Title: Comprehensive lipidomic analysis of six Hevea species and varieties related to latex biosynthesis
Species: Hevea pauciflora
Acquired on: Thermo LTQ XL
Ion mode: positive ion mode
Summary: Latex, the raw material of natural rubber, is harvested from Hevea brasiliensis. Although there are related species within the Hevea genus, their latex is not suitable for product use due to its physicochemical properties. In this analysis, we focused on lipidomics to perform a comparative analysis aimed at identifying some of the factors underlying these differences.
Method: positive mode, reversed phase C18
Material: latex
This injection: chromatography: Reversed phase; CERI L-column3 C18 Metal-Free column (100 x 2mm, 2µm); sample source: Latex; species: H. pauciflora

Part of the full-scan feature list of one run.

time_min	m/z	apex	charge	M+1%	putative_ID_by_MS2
18.08	355.3	3.2e4	1	25
18.08	383.3	1.5e4	-	-
18.08	549.4	1.1e4	-	-
18.15	666.6	2.8e4	1	44
18.22	1195.8	1.1e4	-	-
18.46	1192.8	4.5e4	1	72
18.46	1220.8	2.7e4	1	96
18.54	1194.8	5.1e4	1	74
18.59	673.5	1.7e4	1	43
18.66	1194.9	1.7e4	1	54
18.72	1222.8	1.2e6	1	43
18.72	1215.7	2.6e5	1	80
18.72	1197.8	2.1e5	1	24
18.72	1199.8	1.1e5	1	78
18.72	1208.8	3.3e4	1	83
18.72	967.6	3.0e4	1	62
18.72	962.7	1.8e4	1	53
18.79	1194.8	1.1e6	1	1	C73H108O12 [M+NH4]+
18.86	603.5	1.6e4	-	-
18.96	723.5	9.9e3	-	-
18.96	718.5	9.7e3	1	38
19.03	752.5	1.3e4	-	-
19.09	792.6	2.9e4	1	59
19.09	427.2	2.6e4	1	21
19.09	770.6	1.1e4	1	44
19.16	645.5	1.1e4	-	-
19.57	663.3	2.9e4	-	-
19.57	969.6	1.8e4	1	66
19.64	709.5	2.5e5	-	-
19.70	665.5	7.0e5	1	20
19.70	639.5	5.1e4	1	39
19.70	337.3	3.4e4	-	-
19.70	663.2	1.2e4	-	-
19.70	655.5	1.1e4	-	-
19.75	1342.9	5.5e5	1	97
19.75	685.4	4.2e5	1	42
19.75	680.5	3.8e5	1	46
19.75	710.5	3.5e5	1	17
19.75	1371.0	2.9e5	1	98
19.75	608.4	2.0e5	1	21
19.75	701.4	1.7e5	1	39
19.75	551.3	9.7e4	-	-
19.75	1325.9	8.9e4	-	-
19.75	663.5	7.2e4	1	44
19.75	663.5	6.1e4	1	52
19.75	694.5	5.7e4	1	40
19.75	663.6	5.1e4	1	62
19.75	663.4	4.3e4	1	46
19.75	736.5	4.0e4	-	-
19.75	663.6	3.7e4	1	54
19.75	663.6	3.6e4	1	55
19.75	663.4	3.3e4	1	60
19.75	663.6	3.3e4	1	60
19.75	663.6	3.2e4	1	62
19.75	723.5	3.1e4	-	-
19.75	663.6	2.6e4	-	-
19.75	663.3	2.2e4	-	-
19.75	663.6	2.2e4	-	-
19.75	663.3	2.0e4	-	-
19.75	1129.9	1.8e4	-	-
19.75	663.2	1.7e4	-	-
19.75	663.3	1.7e4	-	-
19.75	736.5	1.7e4	-	-
19.75	663.2	1.4e4	-	-
19.75	663.1	1.3e4	-	-
19.75	708.4	1.3e4	-	-
19.75	708.4	1.2e4	-	-
19.75	1106.7	1.2e4	-	-
19.75	599.5	1.1e4	-	-
19.75	663.2	1.1e4	-	-
19.75	663.1	1.1e4	-	-
19.75	663.2	1.0e4	-	-
19.75	495.2	9.9e3	-	-
19.82	663.3	3.0e4	1	66
19.82	663.3	2.5e4	-	-
19.89	663.5	3.0e6	1	1
19.89	708.5	1.2e6	-	-
19.89	805.6	2.4e4	1	48
19.89	654.6	2.3e4	1	37
19.95	838.6	3.3e4	-	-
19.95	816.7	3.0e4	1	60
20.23	697.2	1.1e4	-	-
20.30	605.5	2.1e4	1	35
20.36	665.5	9.4e4	-	-
20.36	685.4	3.8e4	-	-
20.36	820.6	2.2e4	1	47
20.36	780.6	1.3e4	1	48
20.43	663.5	7.2e5	-	-
20.50	852.7	2.4e4	1	56
20.50	830.7	2.1e4	1	44
20.50	668.6	1.6e4	-	-
20.57	615.5	4.1e4	1	42
20.57	313.3	1.7e4	-	-
20.57	631.5	1.2e4	1	33
20.57	575.5	1.1e4	-	-
20.64	337.3	3.3e4	1	21
20.64	664.6	1.7e4	-	-
20.71	641.5	6.2e4	1	45
20.71	339.3	2.7e4	1	27
20.71	657.5	2.1e4	1	33
20.71	601.5	2.0e4	1	46
20.71	636.6	1.5e4	-	-
20.77	807.6	1.6e4	-	-
20.77	277.2	1.2e4	-	-
21.03	654.6	3.5e4	1	48
21.03	676.6	1.9e4	-	-
21.10	866.7	1.2e5	1	51
21.10	844.7	9.8e4	1	54	C48H93NO10 [M+H]+
21.10	682.6	6.7e4	1	37
21.10	882.6	2.0e4	1	58
21.10	889.7	1.0e4	1	55
21.16	928.8	1.3e4	1	74
21.16	900.7	9.9e3	-	-
21.49	848.7	6.7e4	1	50
21.49	826.7	3.2e4	1	56
21.49	617.5	1.5e4	1	35
21.56	656.6	6.6e4	1	45
21.56	808.7	3.6e4	1	60
21.56	678.6	2.9e4	-	-
21.56	339.3	2.3e4	-	-
21.56	864.6	1.4e4	-	-
21.56	646.6	1.2e4	1	42
21.56	638.6	1.1e4	-	-
21.62	668.6	3.2e4	1	47	C41H81NO5 [M+H]+
21.62	690.6	1.8e4	-	-
21.62	878.7	1.3e4	1	65
21.62	900.7	1.3e4	1	59
21.62	475.4	1.2e4	1	29
21.62	419.4	1.2e4	-	-
21.69	880.7	2.7e4	1	48
21.69	858.7	2.2e4	1	51
21.69	696.6	1.4e4	1	55
21.76	643.5	9.0e4	1	47
21.76	341.3	4.1e4	1	21
21.76	337.3	3.5e4	-	-
21.76	603.5	3.3e4	1	43
21.76	659.5	3.2e4	1	40
21.76	638.6	2.4e4	1	45
21.76	666.6	1.8e4	1	36
21.76	726.6	1.6e4	1	58
21.90	830.7	1.0e4	-	-
21.97	651.5	1.0e4	-	-
22.04	485.4	1.2e4	-	-
22.04	591.4	9.5e3	-	-
22.10	778.7	2.4e4	-	-
22.10	673.6	2.2e4	1	50
22.10	862.7	1.1e4	-	-
22.10	640.6	1.1e4	-	-
22.10	751.6	1.1e4	-	-
22.17	670.6	7.8e4	1	47
22.17	692.6	3.3e4	1	40
22.17	859.6	2.5e4	1	58
22.17	720.6	2.2e4	1	53
22.24	682.6	1.9e5	1	45
22.24	704.6	7.7e4	1	43
22.24	854.7	2.9e4	1	60
22.24	872.7	2.9e4	1	47
22.24	894.7	2.6e4	1	61
22.24	710.7	1.8e4	1	39
22.24	664.6	1.7e4	-	-
22.38	880.7	6.3e4	1	55
22.38	902.7	5.7e4	1	57
22.38	925.8	2.4e4	1	64
22.38	918.7	1.6e4	1	44
22.38	466.3	1.1e4	-	-
22.44	912.7	1.1e4	-	-
22.51	809.6	2.9e4	-	-
22.51	570.4	1.9e4	-	-
22.51	832.7	1.3e4	-	-
22.51	804.7	1.1e4	-	-
22.65	854.7	5.0e4	1	55
22.65	859.6	4.5e4	1	59
22.65	645.5	3.9e4	1	49
22.65	882.7	3.3e4	1	53
22.65	968.8	2.2e4	-	-
22.65	942.8	2.2e4	1	67
22.65	997.8	2.2e4	1	38
22.65	970.8	2.1e4	1	82
22.65	875.6	1.9e4	1	68
22.65	341.3	1.7e4	1	25
22.65	605.5	1.6e4	-	-
22.65	339.3	1.6e4	-	-
22.65	640.6	1.3e4	-	-
22.65	876.6	1.1e4	-	-
22.71	685.7	2.2e5	1	25
22.71	706.6	1.6e5	1	48
22.71	666.6	5.3e4	1	40
22.71	696.6	5.2e4	1	47
22.71	722.6	3.4e4	1	46
22.71	768.7	1.9e4	-	-
22.78	718.6	1.6e4	-	-
22.85	835.6	1.9e4	-	-
22.92	861.7	4.0e5	-	-
22.92	884.7	2.5e5	1	60
22.92	877.6	1.4e5	1	30
22.92	878.6	9.0e4	1	33
22.92	397.4	8.3e4	1	35
22.92	863.7	6.8e4	1	23
22.92	754.6	2.3e4	1	43
22.92	696.7	1.4e4	-	-
